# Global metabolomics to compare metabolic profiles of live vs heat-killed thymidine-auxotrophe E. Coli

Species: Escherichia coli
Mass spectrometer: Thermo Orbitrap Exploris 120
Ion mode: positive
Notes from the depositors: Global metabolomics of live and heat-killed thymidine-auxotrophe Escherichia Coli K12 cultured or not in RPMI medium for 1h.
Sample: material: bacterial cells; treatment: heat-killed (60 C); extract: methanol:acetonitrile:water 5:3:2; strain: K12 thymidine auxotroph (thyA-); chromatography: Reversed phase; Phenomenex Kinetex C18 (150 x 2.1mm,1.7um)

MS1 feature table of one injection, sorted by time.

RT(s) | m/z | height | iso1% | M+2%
223 | 277.910 | 1.1e5 | - | -
223 | 374.882 | 1.1e5 | - | -
223 | 317.903 | 1.1e5 | - | -
223 | 298.347 | 5.6e4 | - | -
223 | 244.181 | 6.3e5 | - | -
223 | 735.627 | 6.2e5 | - | -
223 | 145.170 | 4.6e5 | - | -
223 | 306.895 | 3.0e5 | - | -
223 | 238.907 | 2.7e5 | - | -
223 | 381.330 | 1.9e5 | - | -
223 | 222.954 | 1.7e5 | - | -
223 | 247.217 | 1.6e5 | - | -
223 | 308.890 | 1.3e5 | - | -
223 | 296.866 | 1.2e5 | - | -
223 | 122.594 | 1.2e5 | - | -
223 | 174.128 | 1.2e5 | - | -
223 | 332.331 | 9.7e4 | - | -
223 | 382.927 | 8.6e4 | - | -
223 | 442.870 | 8.2e4 | - | -
223 | 364.853 | 6.6e4 | - | -
223 | 109.522 | 7.2e5 | - | -
223 | 94.545 | 5.9e5 | - | -
223 | 154.990 | 5.1e5 | - | -
223 | 216.149 | 4.3e5 | - | -
223 | 242.165 | 3.9e5 | - | -
223 | 221.201 | 3.7e5 | - | -
223 | 763.606 | 3.3e5 | - | -
223 | 270.196 | 3.0e5 | - | -
223 | 187.981 | 1.9e5 | - | -
223 | 729.607 | 1.6e5 | - | -
223 | 117.139 | 1.3e5 | - | -
223 | 211.946 | 1.1e5 | - | -
223 | 233.201 | 1.1e5 | - | -
223 | 240.903 | 1.0e5 | - | -
224 | 133.033 | 5.0e5 | - | -
224 | 692.524 | 2.9e5 | 57 | -
224 | 92.006 | 2.9e5 | - | -
224 | 401.320 | 2.4e5 | - | -
224 | 133.030 | 2.3e5 | - | -
224 | 402.323 | 2.0e5 | 82 | -
